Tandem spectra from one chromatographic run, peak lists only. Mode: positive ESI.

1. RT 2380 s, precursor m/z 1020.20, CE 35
352.6823  30
490.9037  33
552.7991  52
565.4119  28
686.9506  41
809.3315  126
810.6672  45
848.1353  47
855.3817  32
884.4767  31
911.5154  34
913.2422  36
926.3662  40
927.7844  64
957.0330  269
965.4028  55
969.0554  190
970.6604  55
977.6066  61
985.2732  233
985.9436  37
986.9561  59
991.9558  90
992.7915  89
994.7845  249
1000.1388  77
1001.0142  232
1001.8857  249
1002.8695  101
1003.5778  152
1004.3844  322
1005.7125  227
1006.5234  33
1008.2456  999
1008.9464  193
1010.1267  106

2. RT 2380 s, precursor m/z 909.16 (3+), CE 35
551.5201  75
678.8508  72
800.6690  83
827.7716  89
836.1585  88
854.3763  110
859.0900  82
864.9739  105
870.2960  68
881.9769  69
889.1357  160
891.2369  212
893.3069  141
895.8022  66
931.2670  68
953.5715  83
962.9814  115
1010.4113  140
1017.7986  209
1087.5889  110
1253.6782  87
1866.2843  112
1874.3507  125
1905.9182  117
1937.6238  129
1941.9010  81
1944.4550  105
1946.1102  91
1948.0253  81
1965.3871  66
1971.7872  91
1985.9211  444
1986.9642  567
1995.4122  589
1997.7601  202
1999.5071  999

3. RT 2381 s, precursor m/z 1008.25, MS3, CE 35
540.4340  156
583.3785  101
591.1895  148
646.1383  239
966.8525  999
967.5000  558

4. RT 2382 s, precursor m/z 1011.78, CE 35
593.4897  262
633.5729  204
640.5385  224
706.5160  145
724.5248  188
732.6779  135
752.1188  171
857.9551  526
863.5739  265
877.6482  251
906.4122  147
914.1500  156
915.1198  254
921.2600  344
928.7783  146
938.7939  142
940.7629  299
949.6165  201
954.8014  163
957.3639  348
960.9392  312
967.3275  999
968.3481  141
970.4329  536
973.0906  264
974.7605  564
977.3564  669
978.4454  137
981.8715  886
984.8960  971
989.8252  236
993.2642  783
995.6971  999
997.0227  400
999.3169  529
1000.2153  564

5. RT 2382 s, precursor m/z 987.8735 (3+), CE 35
456.4062  128
551.4915  67
889.4863  35
900.0137  118
919.5256  34
938.5604  48
939.3885  190
954.8782  35
958.8309  37
963.0151  39
967.4556  94
968.7019  35
969.9449  41
972.8518  69
973.6406  57
974.2688  58
1017.6646  185
1037.3938  53
1096.3010  50
1206.0552  44
1253.7981  999
1254.8536  43
1358.7050  82
1408.4564  430
1605.5839  44
1906.6139  46
1925.8136  83
1934.7009  66
1955.2821  114
1963.1710  58
1965.4558  53
1972.5730  116
1974.2189  56
1986.5797  59
1988.5350  58
1996.4904  89

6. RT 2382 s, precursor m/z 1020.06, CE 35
436.2131  45
552.7251  39
555.8698  75
597.2824  43
623.5989  102
740.3203  45
753.5105  52
879.9741  107
889.9000  48
925.3168  135
929.8945  103
935.8719  83
938.4055  130
957.5332  181
958.4368  111
959.7041  40
969.2478  275
971.8088  177
983.4983  57
987.4182  164
989.8429  107
993.5817  42
994.4567  77
995.6592  80
996.2909  127
997.9978  198
999.8663  88
1000.7803  160
1001.7465  160
1002.4760  44
1003.5560  39
1005.0247  61
1005.8521  401
1008.1338  999
1009.2225  300
1011.6331  68

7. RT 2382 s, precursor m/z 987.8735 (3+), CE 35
456.3694  108
457.3851  21
551.4937  57
621.9258  36
679.1357  50
836.3683  23
889.7400  37
899.6917  82
900.5420  39
906.4845  28
929.5471  21
939.3772  271
963.2485  92
972.8992  59
973.7058  56
1017.6763  170
1018.7003  48
1037.5093  43
1133.1903  53
1165.7542  22
1203.9767  47
1206.3236  89
1245.1289  28
1253.9705  999
1358.9811  228
1408.3147  316
1408.9706  218
1489.6926  39
1605.7421  41
1878.6340  22
1910.3419  106
1935.4633  27
1956.0281  39
1962.3341  57
1976.7904  34
1993.3099  41

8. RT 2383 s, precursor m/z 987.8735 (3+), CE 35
456.3014  136
551.4309  82
836.1141  82
899.9293  248
902.0116  75
954.4653  118
962.8970  88
965.0780  78
968.5658  90
972.9368  222
973.8799  202
1017.6493  259
1053.0190  109
1070.9973  119
1093.7837  82
1206.1816  172
1253.7175  999
1358.8092  274
1408.2747  592
1900.2384  93
1911.3538  737
1914.6251  200
1939.4916  113
1941.8622  167
1943.7253  217
1958.7977  74
1962.9457  420
1964.0094  322
1966.6447  356
1971.3123  127
1973.0258  118
1974.4822  142
1975.5891  148
1977.9574  117
1988.0100  117
1998.0844  837

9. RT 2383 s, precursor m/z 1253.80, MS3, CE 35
459.9629  200
748.2911  107
778.5133  159
779.9136  116
806.5802  383
862.6669  147
889.7878  143
903.5266  134
908.2883  273
915.0083  99
922.9286  229
936.7618  92
978.1086  107
985.5594  105
986.5972  93
1032.1365  284
1056.7515  275
1058.7610  418
1064.9143  116
1077.0597  140
1100.5168  273
1105.0985  279
1106.1851  183
1112.3986  625
1132.6405  375
1154.6622  103
1155.7085  471
1180.3289  140
1192.5615  253
1196.4437  116
1198.2361  156
1209.6420  83
1226.0154  95
1236.2073  999
1239.5345  350
1243.9287  125

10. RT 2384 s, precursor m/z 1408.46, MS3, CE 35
379.5476  103
569.4601  522
587.7468  389
618.5303  127
705.1100  140
726.2673  128
735.0085  265
780.3036  201
908.2963  288
985.7834  177
1042.8378  306
1150.6058  103
1178.0479  78
1218.2395  238
1229.9883  238
1246.5503  999
1257.8491  152
1260.9041  758
1262.5143  253
1327.1667  238
1338.7629  486
1351.0536  743
1386.1062  817
1391.0432  952

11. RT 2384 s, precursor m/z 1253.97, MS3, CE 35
467.2605  297
581.9977  127
677.5772  105
694.4664  132
728.4749  105
762.4810  187
778.5638  127
794.5743  158
806.4131  312
888.5171  164
908.4579  459
928.6951  228
986.5966  336
1002.5853  353
1003.6593  237
1076.2732  164
1084.4266  633
1091.8936  127
1097.8622  283
1101.3835  173
1124.6273  277
1132.6636  492
1133.3044  293
1141.5527  625
1147.2941  910
1150.6543  173
1155.6104  338
1187.8083  117
1192.9526  106
1198.0479  127
1204.1095  604
1204.8978  207
1227.2261  353
1231.5699  499
1236.5250  999
1239.7946  337

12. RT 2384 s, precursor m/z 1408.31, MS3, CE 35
581.2679  999
618.7273  505
710.3839  777
860.8133  190
891.4788  174
914.3435  230
949.5753  341
956.8264  240
1000.9774  360
1051.4436  934
1084.6000  295
1115.1913  764
1146.2886  911
1174.7657  579
1279.7931  893
1297.5027  365
1327.2352  157
1358.8424  749
1374.9125  469
1391.2548  990

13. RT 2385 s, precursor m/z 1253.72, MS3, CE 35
444.7512  211
478.4955  173
629.7350  117
652.2836  234
806.3965  452
976.5330  172
978.9160  160
1019.7788  474
1063.0026  385
1088.8699  675
1099.9050  192
1101.4596  158
1132.9270  80
1155.7429  371
1196.0046  256
1198.9910  178
1204.3235  999

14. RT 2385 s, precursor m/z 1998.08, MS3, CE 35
1897.7400  13
1899.5754  30
1914.7119  71
1917.3997  39
1918.3967  30
1929.3157  170
1929.9460  27
1938.0989  12
1944.6594  22
1947.1365  101
1947.8247  19
1951.7356  17
1954.7207  56
1966.9521  999
1967.8333  69
1969.2947  12
1970.3550  33
1972.9241  506
1976.1128  16
1978.2742  10
1979.7021  31
1981.4534  43
1983.5361  94
1985.7219  24
1987.7737  45
1991.1921  39
1992.5862  19
1994.0483  17

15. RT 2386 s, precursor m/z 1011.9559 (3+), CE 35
964.3575  145
988.0052  134
997.8467  186
1104.3646  155
1126.1462  134
1136.8318  124
1142.4292  256
1145.8302  165
1146.5813  183
1148.6309  266
1150.7491  612
1151.3997  876
1154.1775  325
1155.4797  401
1156.1313  328
1158.2358  626
1158.9380  565
1159.6709  143
1160.8899  315
1161.7972  117
1163.5128  168
1359.0126  222
1370.2150  701
1372.7677  169
1490.7218  136
1917.4186  489
1933.1901  151
1934.4227  194
1941.5315  249
1953.8932  185
1958.3131  176
1982.4078  494
1984.3293  999
1986.1405  253
1989.2761  313
1996.8646  202

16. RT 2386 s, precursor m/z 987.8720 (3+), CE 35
456.3766  34
551.4107  32
900.3158  53
933.6990  17
939.3939  64
948.4785  47
963.1436  55
972.8575  63
1017.5710  100
1024.3286  16
1032.4526  16
1034.6320  17
1036.4154  23
1037.6331  30
1204.3022  21
1206.1027  69
1244.9260  17
1253.7993  454
1358.8361  101
1408.4061  208
1489.6317  35
1605.7677  22
1737.6824  27
1890.3855  21
1913.1376  52
1928.4174  26
1934.7538  55
1956.7976  15
1960.4176  140
1967.6287  122
1969.0990  22
1973.9749  16
1987.2506  999
1988.3568  130
1993.1364  23
1999.6813  21

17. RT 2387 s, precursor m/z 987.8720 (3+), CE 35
456.3380  93
551.4927  51
679.0747  75
900.4481  62
906.2863  51
939.2788  202
940.3315  37
944.4832  42
963.1328  95
964.1505  44
973.1996  156
1017.7020  192
1018.6846  56
1037.4919  39
1206.1768  112
1245.4836  33
1253.9161  999
1254.9778  66
1358.6014  54
1359.2355  113
1408.5179  443
1409.3885  59
1489.6080  62
1893.5023  93
1932.7709  142
1942.3856  64
1945.4972  58
1954.6237  135
1971.0072  49
1972.8835  74
1973.8572  85
1984.3557  329
1989.4303  169
1990.2010  140
1993.8650  158
1994.8009  37

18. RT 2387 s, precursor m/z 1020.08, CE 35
645.9901  125
668.7812  200
673.8708  91
695.2571  85
726.3358  123
758.2712  99
890.4795  84
897.9106  95
900.8671  120
920.6482  207
925.3302  180
935.2190  156
936.5872  128
943.9584  140
950.6868  353
961.3303  305
965.3588  147
968.2607  101
970.8864  116
980.4369  316
983.3656  190
984.8860  348
987.4575  260
989.1490  468
991.7467  355
993.5061  669
996.0190  275
997.6975  155
998.7671  633
1001.2693  579
1004.0715  277
1005.1150  421
1005.9512  139
1007.4376  629
1008.7385  999
1010.0591  137

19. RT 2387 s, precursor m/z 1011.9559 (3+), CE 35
988.3370  101
993.4585  124
995.0786  125
1120.5605  97
1135.5258  146
1139.4341  123
1142.0570  193
1143.0702  145
1146.8203  119
1151.3525  543
1152.5559  97
1154.4674  263
1155.7943  284
1158.7092  660
1159.3928  246
1160.7533  150
1161.4553  152
1163.5603  206
1321.7161  96
1358.6965  174
1370.3320  597
1371.1913  95
1896.6644  99
1920.7894  361
1935.5297  419
1937.9860  132
1947.7029  163
1971.1940  270
1973.8895  371
1974.8347  479
1980.4524  644
1981.7161  492
1985.3431  155
1988.7643  269
1993.8549  999
1998.0533  101

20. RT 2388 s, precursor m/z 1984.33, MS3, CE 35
1604.7139  30
1766.8225  52
1812.1995  23
1843.8828  86
1845.2239  128
1854.7056  29
1882.1770  43
1886.6189  66
1889.1658  503
1902.6394  22
1907.0696  76
1912.1475  258
1913.3721  378
1916.9292  36
1917.7932  27
1924.9187  75
1928.5081  732
1929.3499  324
1935.9666  65
1939.0491  20
1940.2947  66
1943.2844  807
1947.0498  32
1950.7351  102
1954.2917  180
1955.1992  58
1956.3333  758
1958.1702  39
1960.9861  87
1964.3953  42
1969.3149  169
1970.1973  22
1974.1218  999
1975.2742  61
1978.4907  24
1981.2092  34

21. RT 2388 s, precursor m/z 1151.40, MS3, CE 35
455.4160  622
518.6837  129
706.8748  92
987.9961  143
1102.6885  999
1126.7102  918
1134.5847  244

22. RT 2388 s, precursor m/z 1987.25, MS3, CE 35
1849.0105  116
1873.8230  37
1878.8257  42
1899.8486  25
1901.9888  172
1920.3347  17
1930.9346  152
1935.1506  110
1936.8396  114
1937.6614  51
1939.2756  164
1943.7178  115
1946.2415  999
1949.0637  18
1952.7878  13
1955.8857  40
1958.1899  17
1959.5022  14
1961.3604  68
1962.1562  30
1966.1272  85
1969.6277  257
1971.1946  691
1974.5786  153
1976.0217  19
1976.8442  41
1980.1135  26
1981.9792  46
1983.5305  90
1984.5007  52
1985.5466  11

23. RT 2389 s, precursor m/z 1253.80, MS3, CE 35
441.2802  93
467.1951  46
535.2693  132
645.3811  278
663.2844  444
702.4752  166
760.5994  129
762.2799  303
776.3304  80
894.8229  54
908.5743  113
918.7109  148
980.0162  205
995.7496  186
1012.0106  490
1025.5686  41
1031.4579  56
1075.7026  89
1084.0674  332
1106.0176  253
1118.6501  66
1132.7445  475
1146.2480  235
1147.0897  139
1155.9277  154
1156.6625  99
1161.8198  111
1182.7271  220
1195.2960  304
1196.5901  66
1204.1588  259
1222.8250  339
1225.9636  227
1236.0483  999
1236.8561  211
1243.0627  65

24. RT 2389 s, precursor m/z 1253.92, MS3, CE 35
664.4899  252
689.5622  202
762.6793  585
780.1865  292
806.2955  686
907.6541  192
908.5574  192
918.8376  210
936.9929  278
986.6094  435
990.7437  260
1002.3918  204
1004.8275  185
1017.9513  528
1020.6279  488
1021.5353  375
1027.2150  209
1053.4244  251
1070.3062  183
1085.0239  452
1101.4502  245
1125.9487  203
1131.8922  460
1132.8224  628
1138.1163  375
1141.4604  209
1155.6442  846
1176.1058  536
1192.8030  383
1204.0596  999
1204.6716  523
1227.4471  395
1231.8920  644
1239.5844  661
1240.4768  348
1241.6704  279

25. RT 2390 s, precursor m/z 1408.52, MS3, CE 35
780.4386  42
790.4374  42
959.3812  107
1062.5808  121
1085.8459  380
1166.9736  227
1222.1479  153
1230.2609  151
1253.8038  59
1301.6793  286
1326.9402  92
1328.0226  51
1341.7053  223
1351.1566  999
1352.5872  332
1357.0303  209

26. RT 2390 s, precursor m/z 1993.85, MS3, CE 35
1775.8445  58
1811.0435  21
1838.0869  21
1840.3052  24
1857.3899  41
1860.0662  170
1867.3674  52
1880.8577  28
1883.7852  21
1885.3669  22
1912.9172  22
1931.6951  72
1935.8943  999
1943.4202  204
1944.7520  22
1946.2957  38
1955.2725  70
1957.1074  20
1959.2756  266
1960.4121  101
1961.6267  20
1962.7937  28
1965.1340  91
1965.9824  29
1966.7585  34
1967.9526  93
1969.2847  370
1970.9670  44
1974.2109  104
1975.1169  57
1976.0840  145
1982.6123  85
1984.2415  150
1985.0139  216
1986.1560  27
1992.0234  94

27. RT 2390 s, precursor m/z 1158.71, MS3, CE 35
771.4568  999
932.4863  559
1086.7262  509

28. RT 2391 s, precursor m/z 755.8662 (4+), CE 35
261.1441  11
691.1379  155
741.7485  10
886.2310  11
921.1913  999
921.9752  24
970.0943  24
1905.9949  14
1915.5763  23
1951.0344  16
1974.7753  80
1995.3209  32
1997.3507  251

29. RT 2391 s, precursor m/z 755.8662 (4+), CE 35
691.2521  192
728.4473  10
920.6316  20
921.3049  999
970.1964  23
1949.7885  18
1952.6062  81
1954.5413  15
1969.4296  12
1974.8827  27
1987.1744  23
1991.1224  28

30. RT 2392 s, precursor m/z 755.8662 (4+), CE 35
691.1229  229
737.4472  14
742.0961  18
743.4135  12
805.8705  12
834.7659  15
888.9119  29
921.0416  999
921.7354  46
922.7695  14
970.0783  32
990.1107  12
1812.4871  11
1855.6267  12
1868.6342  13
1872.7638  32
1900.2458  27
1922.9182  40
1940.4548  12
1947.1320  11
1966.6376  27
1968.9753  80
1973.2086  49
1977.5164  12
1978.7748  60
1982.6105  15
1990.4279  17
1995.3171  146
1997.1648  546

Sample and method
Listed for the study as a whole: food metagenome, blank sample
Acquired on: LTQ-FT (Thermo Fisher Scientific)
Sample: organism: food metagenome; food: Bread
Title: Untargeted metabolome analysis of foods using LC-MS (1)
